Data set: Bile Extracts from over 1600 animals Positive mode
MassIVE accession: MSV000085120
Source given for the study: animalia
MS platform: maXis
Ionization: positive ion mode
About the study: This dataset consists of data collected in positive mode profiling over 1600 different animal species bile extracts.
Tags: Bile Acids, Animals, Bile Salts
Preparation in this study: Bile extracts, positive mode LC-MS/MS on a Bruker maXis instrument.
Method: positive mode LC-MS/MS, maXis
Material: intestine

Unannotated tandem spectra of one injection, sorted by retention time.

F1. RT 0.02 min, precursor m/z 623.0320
ms2 <- data.frame(MZ = c(623.031, 558.017, 541.013, 540.003, 478.979, 477.990, 475.993, 457.983, 455.986, 415.972, 413.975, 393.968, 353.957, 351.960, 331.954, 290.928, 289.942, 287.946),
  ab = c(9506, 3564, 1214, 10000, 462, 3859, 2276, 530, 2080, 1534, 1737, 2128, 503, 941, 1315, 470, 747, 469))

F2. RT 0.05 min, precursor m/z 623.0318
ms2 <- data.frame(MZ = c(623.032, 558.017, 541.011, 540.006, 539.898, 477.988, 475.993, 457.984, 455.988, 415.972, 413.976, 393.968, 353.957, 351.960, 331.954, 290.928, 289.939, 125.991),
  ab = c(9469, 3637, 1352, 10000, 537, 3928, 2289, 667, 1975, 1420, 1631, 2287, 524, 693, 1045, 509, 630, 494))

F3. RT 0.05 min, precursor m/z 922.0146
ms2 <- data.frame(MZ = c(922.014, 491.796, 325.228, 305.125),
  ab = c(10000, 460, 447, 536))

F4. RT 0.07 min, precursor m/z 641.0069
ms2 <- data.frame(MZ = c(603.044, 602.017, 601.934, 544.858, 538.002, 465.851, 125.993),
  ab = c(2922, 10000, 1873, 1378, 1482, 1378, 1461))

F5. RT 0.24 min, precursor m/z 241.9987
ms2 <- data.frame(MZ = c(228.171, 220.979, 219.985, 218.983, 210.168, 200.969, 192.987, 191.989, 190.987, 164.994, 163.997, 162.995, 155.003, 154.009, 153.011, 134.996, 125.081, 124.069),
  ab = c(1970, 2659, 3872, 10000, 1036, 1390, 2529, 3667, 7104, 2869, 1200, 7866, 906, 981, 3005, 947, 873, 1016))

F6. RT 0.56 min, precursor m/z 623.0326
ms2 <- data.frame(MZ = c(623.034, 559.022, 558.016, 541.010, 540.006, 477.986, 475.995, 457.989, 455.985, 415.971, 413.975, 393.970, 391.976, 351.956, 331.949, 291.942, 289.944, 287.947),
  ab = c(9410, 608, 2835, 1330, 10000, 4050, 2604, 629, 2240, 1425, 1228, 2498, 486, 902, 816, 539, 742, 513))

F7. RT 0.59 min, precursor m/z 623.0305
ms2 <- data.frame(MZ = c(623.033, 558.014, 541.007, 540.004, 477.989, 475.990, 457.986, 455.988, 415.972, 413.978, 395.964, 393.969, 353.957, 351.960, 331.956, 289.941, 287.948, 269.938),
  ab = c(8728, 3226, 1407, 10000, 3301, 1916, 701, 2011, 1597, 1759, 465, 2288, 485, 761, 1094, 721, 599, 464))

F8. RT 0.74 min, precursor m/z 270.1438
ms2 <- data.frame(MZ = c(270.142, 238.127, 211.141, 211.109, 197.100, 180.077, 178.103, 158.088, 154.095, 152.054, 137.045, 137.016, 116.066, 114.062, 110.033, 105.049, 98.059, 97.065),
  ab = c(1026, 936, 1356, 906, 2224, 1041, 914, 1311, 974, 1469, 10000, 1056, 1550, 1138, 884, 1041, 989, 2561))

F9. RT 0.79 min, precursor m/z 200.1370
ms2 <- data.frame(MZ = c(200.135, 198.143, 170.131, 166.090, 154.054, 152.080, 146.060, 138.102, 136.084, 133.067, 128.079, 127.086, 122.057, 114.063, 112.104, 110.071, 100.080, 98.971),
  ab = c(544, 618, 823, 537, 765, 970, 610, 765, 721, 632, 662, 897, 1375, 10000, 529, 934, 544, 529))

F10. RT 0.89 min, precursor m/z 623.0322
ms2 <- data.frame(MZ = c(623.032, 558.016, 541.007, 540.007, 478.988, 477.988, 475.993, 457.981, 455.987, 415.970, 413.977, 395.963, 393.969, 353.956, 351.956, 331.955, 289.944, 269.937),
  ab = c(8554, 3253, 1018, 10000, 458, 3791, 2232, 487, 1936, 1512, 1484, 484, 2645, 520, 926, 1142, 714, 482))

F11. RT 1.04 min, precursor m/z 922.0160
ms2 <- data.frame(MZ = c(922.011, 707.109, 677.188, 400.949, 328.045, 239.062, 190.055, 136.049, 104.107),
  ab = c(10000, 397, 397, 397, 397, 397, 427, 409, 421))

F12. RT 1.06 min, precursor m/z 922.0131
ms2 <- data.frame(MZ = c(922.016, 489.261, 469.112, 391.043, 379.139, 370.127, 181.012),
  ab = c(10000, 803, 541, 541, 533, 533, 645))

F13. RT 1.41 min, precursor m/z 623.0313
ms2 <- data.frame(MZ = c(623.031, 558.015, 541.012, 540.007, 477.989, 475.992, 457.977, 455.985, 415.974, 413.978, 393.971, 373.966, 351.956, 333.949, 331.954, 290.928, 289.941, 287.948),
  ab = c(8668, 3257, 1275, 10000, 3564, 1904, 648, 1998, 1162, 1596, 2210, 485, 686, 485, 1251, 603, 596, 645))

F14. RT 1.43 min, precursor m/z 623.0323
ms2 <- data.frame(MZ = c(623.031, 558.017, 541.003, 540.006, 477.989, 475.995, 457.987, 455.985, 415.971, 413.977, 393.971, 353.954, 351.956, 333.947, 331.954, 289.943, 269.937, 125.990),
  ab = c(8824, 3438, 1146, 10000, 3874, 2349, 604, 1920, 1497, 1518, 2496, 504, 996, 540, 1278, 748, 522, 520))

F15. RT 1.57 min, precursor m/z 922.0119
ms2 <- data.frame(MZ = c(922.012, 792.022, 599.148, 590.154, 578.154, 459.956, 313.126, 293.174, 259.059, 245.906),
  ab = c(10000, 459, 541, 459, 521, 500, 486, 493, 486, 500))

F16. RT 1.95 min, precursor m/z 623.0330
ms2 <- data.frame(MZ = c(623.031, 558.015, 541.009, 540.005, 478.979, 477.988, 475.992, 457.982, 455.985, 415.973, 413.976, 393.970, 351.958, 331.952, 309.951, 291.937, 289.942, 287.945),
  ab = c(9255, 3256, 1072, 10000, 488, 3790, 2411, 626, 1753, 1431, 1700, 2316, 937, 1301, 455, 563, 798, 476))

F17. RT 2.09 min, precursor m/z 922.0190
ms2 <- data.frame(MZ = c(922.018, 792.876, 648.029, 304.099),
  ab = c(10000, 395, 384, 750))

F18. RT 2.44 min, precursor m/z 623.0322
ms2 <- data.frame(MZ = c(623.033, 558.018, 541.008, 540.007, 477.988, 475.993, 457.987, 455.990, 415.972, 413.975, 393.971, 373.960, 353.955, 351.958, 331.953, 291.938, 289.941, 287.945),
  ab = c(9034, 3206, 1365, 10000, 4246, 1984, 633, 2294, 1468, 1646, 2305, 493, 543, 838, 1394, 538, 836, 656))

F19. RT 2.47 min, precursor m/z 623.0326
ms2 <- data.frame(MZ = c(623.033, 558.019, 541.009, 540.007, 477.990, 475.995, 457.985, 455.985, 415.970, 413.976, 393.969, 373.962, 353.956, 351.959, 331.952, 289.942, 287.946, 269.936),
  ab = c(9030, 3061, 1049, 10000, 3623, 2541, 684, 1925, 1570, 1431, 2208, 468, 527, 731, 1316, 803, 526, 456))

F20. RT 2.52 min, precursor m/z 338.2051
ms2 <- data.frame(MZ = c(338.204, 294.211, 293.210, 293.181, 292.204, 276.198, 275.175, 274.185, 266.192, 265.191, 259.190, 258.197, 258.168, 257.163, 248.186, 247.180, 110.070, 95.060),
  ab = c(6211, 1204, 2505, 1262, 10000, 1530, 1316, 2083, 2073, 6680, 1621, 1170, 1248, 2922, 1097, 7847, 1815, 1345))

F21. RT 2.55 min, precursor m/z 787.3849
ms2 <- data.frame(MZ = c(787.394, 575.231, 557.216, 500.206, 461.211, 461.170, 460.201, 442.182, 385.171, 342.133, 328.178, 284.122, 227.104, 216.092, 213.158, 213.082, 199.102, 185.092),
  ab = c(2764, 2489, 1434, 1254, 3154, 1530, 10000, 2100, 1683, 3770, 3086, 1530, 5508, 1357, 1597, 2603, 1782, 1493))

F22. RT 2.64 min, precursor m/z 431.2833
ms2 <- data.frame(MZ = c(225.109, 219.136, 213.162, 202.095, 201.128, 195.073, 191.127, 188.066, 186.172, 186.152, 185.164, 185.131, 182.083, 181.130, 156.087, 147.114, 120.079, 114.089),
  ab = c(737, 3677, 4404, 681, 1536, 614, 610, 662, 860, 1002, 10000, 836, 841, 643, 643, 813, 1300, 614))

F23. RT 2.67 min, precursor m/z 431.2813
ms2 <- data.frame(MZ = c(429.165, 398.128, 243.132, 221.131, 220.141, 219.131, 214.159, 213.160, 213.093, 201.123, 187.109, 186.169, 185.163, 176.105, 167.080, 159.078, 158.093, 114.067),
  ab = c(573, 740, 534, 650, 653, 2211, 1000, 4998, 576, 2104, 766, 1426, 10000, 611, 673, 756, 589, 618))

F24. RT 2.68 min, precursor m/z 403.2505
ms2 <- data.frame(MZ = c(256.095, 241.147, 233.146, 215.138, 203.100, 202.092, 201.116, 197.128, 183.113, 173.091, 171.114, 158.120, 152.052, 144.120, 143.117, 129.101, 128.108, 102.055),
  ab = c(996, 960, 2260, 1997, 1049, 1497, 1461, 948, 1025, 942, 3083, 1395, 924, 948, 10000, 1240, 1085, 948))

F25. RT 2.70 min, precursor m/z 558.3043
ms2 <- data.frame(MZ = c(511.224, 394.711, 356.189, 328.184, 322.127, 284.128, 243.107, 229.109, 227.104, 213.158, 187.107, 185.166, 185.125, 185.091, 185.059, 157.134, 147.113, 101.056),
  ab = c(1143, 1010, 967, 2920, 963, 818, 887, 1108, 865, 3196, 950, 10000, 942, 1454, 818, 1177, 1752, 831))

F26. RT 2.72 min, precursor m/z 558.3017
ms2 <- data.frame(MZ = c(529.240, 505.302, 414.164, 404.251, 404.226, 342.132, 328.188, 303.119, 270.108, 229.121, 227.103, 214.170, 213.158, 213.089, 186.167, 185.164, 185.093, 147.112),
  ab = c(671, 634, 648, 1034, 651, 731, 2791, 659, 665, 890, 1106, 627, 2827, 699, 1189, 10000, 1183, 1791))

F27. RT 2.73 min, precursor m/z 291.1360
ms2 <- data.frame(MZ = c(261.106, 260.113, 259.109, 245.162, 244.088, 233.059, 232.081, 231.083, 213.101, 191.124, 178.145, 177.135, 151.125, 151.100, 150.126, 149.109, 135.093, 110.066),
  ab = c(876, 2710, 10000, 544, 903, 746, 657, 1587, 571, 559, 1979, 1914, 797, 565, 2354, 4150, 936, 517))

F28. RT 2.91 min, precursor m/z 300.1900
ms2 <- data.frame(MZ = c(300.189, 298.118, 282.120, 281.115, 269.166, 268.165, 250.152, 238.121, 237.127, 236.121, 225.126, 204.148, 181.085, 168.074, 141.065, 114.066),
  ab = c(2308, 510, 707, 2866, 1641, 10000, 1058, 637, 2153, 424, 914, 2935, 479, 538, 1771, 528))

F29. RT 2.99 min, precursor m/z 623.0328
ms2 <- data.frame(MZ = c(623.032, 558.018, 541.010, 540.007, 477.990, 475.995, 457.984, 455.988, 415.972, 413.975, 393.972, 373.965, 353.954, 351.964, 333.949, 331.952, 291.937, 289.942),
  ab = c(9584, 3533, 1487, 10000, 3666, 2261, 830, 2093, 1255, 1679, 2461, 670, 644, 925, 608, 1188, 609, 815))

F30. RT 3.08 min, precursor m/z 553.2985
ms2 <- data.frame(MZ = c(494.203, 493.202, 468.253, 465.216, 443.286, 424.147, 396.152, 356.138, 337.154, 267.108, 245.188, 235.115, 227.099, 199.106, 181.097, 171.112, 143.117, 110.067),
  ab = c(3130, 8135, 2634, 3538, 2952, 3125, 2590, 3291, 2971, 3130, 3838, 2218, 3228, 3750, 2487, 6230, 10000, 3374))

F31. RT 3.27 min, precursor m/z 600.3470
ms2 <- data.frame(MZ = c(586.344, 585.343, 542.346, 487.276, 486.279, 442.259, 318.178, 298.174, 280.158, 273.155, 256.127, 245.126, 185.092, 171.111, 167.082, 157.096, 143.115, 120.080),
  ab = c(1516, 5181, 1476, 1625, 4351, 1716, 2264, 2883, 1621, 1659, 2532, 1527, 4465, 5493, 2014, 1693, 3391, 10000))

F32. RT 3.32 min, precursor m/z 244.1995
ms2 <- data.frame(MZ = c(244.201, 213.176, 212.175, 198.186, 195.170, 194.163, 180.177, 170.137, 169.132, 167.151, 156.135, 144.074, 139.131, 139.112, 138.126, 130.121, 129.050, 112.114),
  ab = c(1313, 1406, 10000, 1698, 611, 4229, 856, 488, 2815, 481, 599, 613, 542, 1008, 1077, 3015, 537, 913))

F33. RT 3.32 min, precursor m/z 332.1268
ms2 <- data.frame(MZ = c(332.128, 314.155, 301.100, 300.100, 300.055, 255.114, 220.139, 219.136, 218.127, 204.111, 196.145, 194.124, 182.128, 177.085, 176.079, 173.072, 166.063, 146.057),
  ab = c(1057, 575, 674, 3813, 525, 578, 2098, 10000, 1183, 1140, 2174, 529, 1140, 1787, 7085, 836, 677, 631))

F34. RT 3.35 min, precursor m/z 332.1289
ms2 <- data.frame(MZ = c(332.129, 300.192, 300.096, 241.140, 221.147, 220.139, 219.135, 218.129, 202.096, 196.144, 190.131, 190.096, 182.126, 176.080, 173.073, 146.083, 146.060, 144.081),
  ab = c(1554, 693, 2269, 633, 602, 2378, 10000, 2776, 693, 884, 609, 1633, 1201, 1675, 1141, 578, 1749, 674))

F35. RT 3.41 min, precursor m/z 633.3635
ms2 <- data.frame(MZ = c(633.362, 499.334, 278.188, 277.191, 207.123, 206.117, 114.068),
  ab = c(2798, 1099, 419, 956, 1586, 10000, 554))

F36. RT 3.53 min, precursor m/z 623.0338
ms2 <- data.frame(MZ = c(623.032, 558.019, 541.007, 540.005, 478.991, 477.989, 475.993, 457.983, 455.989, 415.973, 413.979, 395.964, 393.968, 353.961, 351.958, 333.949, 331.952, 289.941),
  ab = c(10000, 3197, 1277, 9746, 545, 4344, 2252, 892, 1838, 1388, 1591, 531, 2090, 519, 737, 635, 1043, 568))

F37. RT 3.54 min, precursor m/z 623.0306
ms2 <- data.frame(MZ = c(623.031, 559.017, 558.016, 541.005, 540.005, 477.989, 475.992, 455.989, 415.972, 413.976, 395.967, 393.967, 353.954, 351.959, 331.954, 289.945, 287.950, 125.992),
  ab = c(9677, 513, 3956, 1291, 10000, 4133, 2313, 2398, 1632, 1872, 551, 2591, 559, 1187, 1241, 812, 559, 605))

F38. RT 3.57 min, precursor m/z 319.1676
ms2 <- data.frame(MZ = c(319.172, 289.133, 288.140, 287.140, 285.128, 276.056, 231.084, 205.172, 194.158, 182.117, 178.154, 176.094, 163.123, 154.121, 149.108, 140.073, 137.097, 126.034),
  ab = c(1123, 1429, 2686, 9780, 881, 894, 1836, 817, 1191, 10000, 1163, 934, 1573, 2246, 1147, 3394, 2097, 837))

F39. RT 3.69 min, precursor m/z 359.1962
ms2 <- data.frame(MZ = c(328.225, 328.163, 327.209, 327.174, 326.202, 309.196, 308.194, 297.174, 283.171, 266.129, 224.168, 219.132, 191.145, 177.135, 175.116, 150.127, 137.047, 127.050),
  ab = c(657, 1001, 2092, 1498, 10000, 685, 1866, 750, 657, 685, 667, 704, 815, 1993, 1144, 673, 716, 744))

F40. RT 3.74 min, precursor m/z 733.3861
ms2 <- data.frame(MZ = c(489.251, 488.253, 391.174, 390.176, 389.179, 333.165, 332.161, 304.155, 276.131, 261.119, 246.147, 228.140, 219.108, 185.088, 157.095, 133.063, 120.080, 110.072),
  ab = c(1111, 1515, 861, 1953, 10000, 1279, 7305, 773, 1989, 5176, 1611, 806, 944, 806, 806, 887, 3889, 923))

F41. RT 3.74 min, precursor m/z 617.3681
ms2 <- data.frame(MZ = c(617.374, 558.008, 540.005, 499.323, 483.325, 477.986, 475.995, 413.980, 393.973, 278.189, 277.191, 261.198, 207.115, 206.117, 191.126, 190.122, 136.074, 129.103),
  ab = c(3967, 891, 2832, 897, 532, 922, 1083, 598, 838, 671, 1924, 623, 2010, 10000, 715, 4624, 626, 660))

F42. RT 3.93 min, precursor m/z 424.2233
ms2 <- data.frame(MZ = c(422.269, 409.286, 394.233, 394.210, 263.130, 231.149, 203.154, 201.092, 187.107, 180.108, 161.091, 155.078, 152.105, 152.058, 136.075, 133.087, 132.079, 120.080),
  ab = c(1182, 800, 800, 829, 902, 2319, 3462, 981, 829, 1427, 1000, 878, 853, 1010, 770, 785, 10000, 2207))

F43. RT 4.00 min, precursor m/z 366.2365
ms2 <- data.frame(MZ = c(366.234, 364.213, 350.236, 348.184, 336.223, 335.220, 334.210, 332.224, 332.135, 321.219, 316.202, 296.203, 278.186, 206.113, 192.141, 152.083, 147.081, 117.069),
  ab = c(2294, 1282, 941, 838, 1433, 1814, 10000, 941, 3030, 1008, 1711, 825, 2705, 1326, 798, 923, 2397, 833))

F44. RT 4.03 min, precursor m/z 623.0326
ms2 <- data.frame(MZ = c(623.033, 558.016, 541.013, 540.006, 477.990, 475.992, 457.986, 455.986, 415.971, 413.977, 395.963, 393.971, 351.955, 331.953, 329.957, 289.946, 287.946, 120.081),
  ab = c(9758, 2942, 1306, 10000, 4029, 2456, 658, 2041, 1772, 1246, 579, 2242, 697, 1225, 538, 714, 597, 750))

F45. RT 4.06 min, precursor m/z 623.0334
ms2 <- data.frame(MZ = c(623.032, 558.016, 541.005, 540.006, 478.988, 477.989, 475.995, 457.985, 455.986, 415.968, 413.975, 395.967, 393.971, 373.959, 351.962, 331.951, 291.937, 289.942),
  ab = c(9281, 3545, 1280, 10000, 591, 3318, 2163, 584, 2042, 1308, 1618, 593, 2432, 551, 865, 1309, 675, 674))

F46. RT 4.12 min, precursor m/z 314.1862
ms2 <- data.frame(MZ = c(283.223, 283.151, 282.216, 282.158, 280.216, 254.175, 242.085, 234.150, 214.097, 214.070, 212.161, 212.111, 196.103, 182.134, 182.084, 149.054, 147.077, 113.096),
  ab = c(1512, 1910, 7231, 10000, 1305, 1198, 1182, 1581, 2595, 1228, 1220, 1213, 1282, 1896, 1166, 1512, 1259, 1857))

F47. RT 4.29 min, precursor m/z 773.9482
ms2 <- data.frame(MZ = c(516.300, 499.289, 498.287, 482.277, 481.279, 480.276, 464.265, 463.270, 462.266, 338.255, 337.251),
  ab = c(970, 859, 2661, 404, 1223, 4470, 804, 3115, 10000, 543, 1672))

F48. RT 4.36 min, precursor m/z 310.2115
ms2 <- data.frame(MZ = c(310.209, 291.237, 279.180, 278.186, 267.185, 250.187, 250.159, 207.153, 180.140, 176.128, 175.115, 149.121, 147.089, 139.073, 138.125, 138.070, 137.046, 126.065),
  ab = c(957, 1228, 2710, 10000, 3445, 3511, 1288, 1049, 1978, 1660, 1683, 1256, 2627, 1412, 1854, 1077, 916, 1201))

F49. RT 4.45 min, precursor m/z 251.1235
ms2 <- data.frame(MZ = c(234.168, 233.163, 233.121, 206.171, 205.170, 192.165, 163.120, 163.049, 150.096, 149.108, 148.069, 139.074, 135.091, 129.073, 125.074, 124.047, 121.077, 109.075),
  ab = c(2174, 10000, 858, 1593, 8516, 916, 768, 703, 716, 3013, 690, 3174, 3381, 703, 968, 1361, 2883, 2651))

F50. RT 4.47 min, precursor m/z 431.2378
ms2 <- data.frame(MZ = c(431.237, 429.228, 413.216, 411.246, 384.192, 383.195, 233.136, 209.096, 177.129, 176.110, 175.111, 157.106, 151.108, 140.146, 130.070, 121.070, 119.087, 114.065),
  ab = c(10000, 1860, 1311, 1328, 1434, 1688, 1615, 1361, 1697, 2131, 1377, 1385, 1525, 1869, 1483, 1705, 1304, 2098))

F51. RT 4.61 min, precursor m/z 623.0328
ms2 <- data.frame(MZ = c(623.034, 558.017, 541.002, 540.006, 478.989, 477.990, 475.993, 457.988, 455.987, 415.971, 413.969, 393.969, 373.973, 351.959, 333.945, 331.950, 290.925, 289.942),
  ab = c(9410, 3536, 1208, 10000, 519, 4089, 2294, 560, 2080, 1800, 1080, 2254, 514, 876, 503, 1235, 520, 781))

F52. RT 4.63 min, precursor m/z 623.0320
ms2 <- data.frame(MZ = c(623.033, 558.012, 541.010, 540.004, 478.993, 477.989, 475.990, 457.981, 455.987, 415.971, 413.977, 393.967, 373.966, 351.961, 333.949, 331.954, 289.947, 269.936),
  ab = c(10000, 2993, 1121, 9706, 846, 3954, 2147, 626, 2200, 1319, 1673, 2090, 756, 923, 526, 1384, 994, 534))

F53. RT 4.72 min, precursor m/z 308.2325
ms2 <- data.frame(MZ = c(308.235, 306.233, 290.219, 277.206, 276.205, 275.217, 275.187, 248.205, 196.145, 194.132, 189.093, 182.128, 150.093, 137.106, 136.098, 123.095, 114.067, 113.096),
  ab = c(3381, 897, 1130, 3196, 10000, 1155, 856, 1143, 1113, 968, 851, 798, 851, 1566, 4451, 835, 1749, 735))

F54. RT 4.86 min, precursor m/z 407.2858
ms2 <- data.frame(MZ = c(407.288, 405.268, 405.219, 389.283, 389.238, 376.263, 362.286, 361.282, 359.265, 293.230, 281.234, 280.226, 278.213, 276.194, 267.217, 266.211, 262.215, 248.199),
  ab = c(10000, 505, 416, 285, 228, 280, 1089, 4692, 313, 208, 209, 1305, 421, 259, 204, 782, 306, 773))

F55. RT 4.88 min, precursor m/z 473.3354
ms2 <- data.frame(MZ = c(473.335, 471.325, 471.288, 470.310, 456.333, 456.264, 455.328, 441.260, 440.243, 440.227, 416.271, 386.197, 358.205, 319.231, 257.194, 246.132, 245.131, 137.045),
  ab = c(10000, 220, 142, 173, 401, 186, 1030, 153, 166, 137, 192, 253, 180, 147, 201, 168, 138, 399))

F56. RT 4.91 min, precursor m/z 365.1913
ms2 <- data.frame(MZ = c(365.191, 347.256, 334.250, 329.264, 294.241, 294.203, 276.194, 262.220, 196.142, 171.114, 147.079, 145.101, 143.088, 133.096, 131.085, 117.070, 109.063, 105.064),
  ab = c(10000, 1030, 1002, 936, 2482, 1058, 1035, 1437, 1265, 1278, 1760, 1231, 1208, 969, 1203, 1447, 1222, 997))

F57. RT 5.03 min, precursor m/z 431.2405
ms2 <- data.frame(MZ = c(431.243, 429.227, 321.239, 303.216, 279.227, 184.078, 175.114, 173.081, 163.108, 159.110, 147.117, 145.098, 138.048, 137.044, 131.084, 123.080, 119.088, 105.071),
  ab = c(9531, 959, 6826, 630, 712, 596, 640, 580, 822, 621, 709, 649, 731, 10000, 1041, 687, 577, 734))

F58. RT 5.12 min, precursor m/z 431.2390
ms2 <- data.frame(MZ = c(431.238, 429.278, 429.223, 415.263, 355.266, 355.245, 279.232, 254.211, 184.071, 149.139, 137.045),
  ab = c(7915, 554, 583, 1571, 565, 452, 433, 419, 640, 449, 10000))

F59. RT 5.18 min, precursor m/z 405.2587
ms2 <- data.frame(MZ = c(405.256, 403.239, 403.184, 376.276, 361.286, 347.266, 318.181, 317.192, 290.218, 235.151, 223.132, 221.137, 191.147, 185.130, 171.120, 164.110, 146.061, 135.078),
  ab = c(10000, 4722, 1203, 1989, 1498, 829, 1136, 1209, 859, 927, 1013, 945, 872, 896, 915, 896, 841, 945))

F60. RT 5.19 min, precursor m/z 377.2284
ms2 <- data.frame(MZ = c(377.225, 375.211, 211.139, 197.098, 183.115, 175.107, 171.117, 169.103, 159.118, 157.103, 147.079, 145.103, 133.100, 133.064, 131.087, 119.088, 117.067, 105.070),
  ab = c(7798, 4653, 4817, 4878, 4448, 4592, 6919, 6611, 7529, 7939, 4368, 6182, 6611, 4265, 10000, 6245, 6655, 5103))

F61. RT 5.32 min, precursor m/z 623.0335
ms2 <- data.frame(MZ = c(623.032, 558.018, 541.006, 540.005, 477.992, 475.998, 457.981, 455.985, 415.971, 413.976, 393.971, 353.961, 351.956, 331.945, 329.955, 289.940, 287.953, 184.074),
  ab = c(8899, 2798, 1106, 10000, 3932, 2542, 696, 1854, 1328, 1368, 2333, 508, 745, 1241, 579, 664, 541, 569))

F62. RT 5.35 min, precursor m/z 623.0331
ms2 <- data.frame(MZ = c(623.033, 558.021, 541.000, 540.008, 478.989, 477.990, 475.991, 455.988, 415.972, 413.977, 393.971, 353.954, 351.957, 331.953, 329.959, 291.938, 289.940, 287.947),
  ab = c(9402, 2382, 965, 10000, 585, 5140, 2349, 1268, 1634, 1780, 2632, 742, 834, 1570, 572, 564, 1017, 627))

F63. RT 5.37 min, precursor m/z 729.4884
ms2 <- data.frame(MZ = c(415.241, 393.256, 392.245, 391.243, 390.232, 389.229, 362.237, 361.231),
  ab = c(717, 1024, 2185, 10000, 542, 1584, 1284, 4182))

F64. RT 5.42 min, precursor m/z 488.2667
ms2 <- data.frame(MZ = c(438.237, 411.241, 410.231, 382.238, 382.166, 358.185, 357.190, 356.188, 354.179, 338.176, 328.193, 326.176, 202.052),
  ab = c(553, 583, 2014, 581, 1229, 728, 2068, 10000, 856, 421, 1324, 703, 1724))

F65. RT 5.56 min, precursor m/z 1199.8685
ms2 <- data.frame(MZ = c(807.574, 434.294, 433.290, 417.287, 416.282, 415.279, 357.277),
  ab = c(574, 715, 2781, 440, 2683, 10000, 559))

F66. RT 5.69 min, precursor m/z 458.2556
ms2 <- data.frame(MZ = c(415.399, 358.186, 357.192, 356.189, 328.195, 202.053, 184.072),
  ab = c(429, 511, 1952, 10000, 1646, 3152, 476))

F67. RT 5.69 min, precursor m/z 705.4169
ms2 <- data.frame(MZ = c(383.218, 381.260, 381.203, 380.212, 379.208, 377.220, 350.201, 349.197, 295.187, 277.179, 184.073),
  ab = c(1231, 827, 1079, 2363, 10000, 523, 829, 5234, 1112, 1787, 720))

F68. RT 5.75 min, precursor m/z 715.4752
ms2 <- data.frame(MZ = c(389.265, 350.200, 349.196),
  ab = c(1246, 2028, 10000))

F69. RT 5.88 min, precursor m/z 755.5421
ms2 <- data.frame(MZ = c(429.256, 420.286, 419.275, 417.250, 416.248, 405.261, 397.236, 392.241, 391.264, 391.237, 390.269, 389.264, 387.255, 362.227, 361.234, 359.224, 331.261, 184.071),
  ab = c(917, 854, 2100, 992, 485, 896, 782, 475, 783, 771, 2686, 10000, 632, 1111, 495, 450, 698, 919))

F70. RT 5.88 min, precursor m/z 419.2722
ms2 <- data.frame(MZ = c(419.269, 417.313, 417.259, 404.284, 401.251, 400.364, 375.324, 335.182, 319.306, 318.173, 317.162, 266.283, 189.103, 184.076, 147.115, 135.067, 131.087, 105.069),
  ab = c(10000, 487, 4004, 452, 339, 384, 307, 892, 320, 725, 1234, 391, 310, 1052, 366, 384, 418, 342))

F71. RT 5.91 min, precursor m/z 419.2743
ms2 <- data.frame(MZ = c(419.274, 417.340, 417.251, 404.287, 402.275, 401.343, 401.251, 400.349, 383.327, 335.184, 319.187, 318.176, 317.171, 184.071, 159.116, 153.096, 147.114, 119.084),
  ab = c(10000, 291, 1572, 306, 211, 240, 237, 377, 205, 278, 494, 863, 1082, 566, 255, 225, 208, 253))

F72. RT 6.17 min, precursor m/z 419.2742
ms2 <- data.frame(MZ = c(419.270, 417.387, 417.343, 417.267, 417.229, 416.350, 402.268, 401.268, 388.243, 387.252, 370.236, 369.238, 359.254, 348.259, 306.310, 221.111, 184.071, 114.065),
  ab = c(6538, 710, 804, 1654, 1148, 558, 580, 3140, 1089, 6123, 2007, 10000, 606, 720, 658, 840, 1582, 538))

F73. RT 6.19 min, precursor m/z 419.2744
ms2 <- data.frame(MZ = c(419.278, 417.346, 417.253, 402.343, 401.371, 401.259, 388.265, 387.248, 370.242, 369.238, 321.146, 268.306, 261.151, 221.096, 201.163, 184.076, 161.106, 124.997),
  ab = c(7041, 1600, 2280, 1096, 1266, 3718, 1503, 4353, 1897, 10000, 1875, 1305, 1179, 1058, 1343, 2795, 1036, 1053))

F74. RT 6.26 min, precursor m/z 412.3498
ms2 <- data.frame(MZ = c(412.350, 382.339, 381.328, 381.285, 380.325, 378.308, 365.257, 351.297, 347.252, 263.205, 240.266, 195.139, 184.074, 163.114, 159.114, 141.065, 133.102, 113.072),
  ab = c(3528, 450, 2050, 647, 10000, 1043, 684, 456, 2050, 677, 1556, 645, 594, 476, 501, 3867, 505, 803))
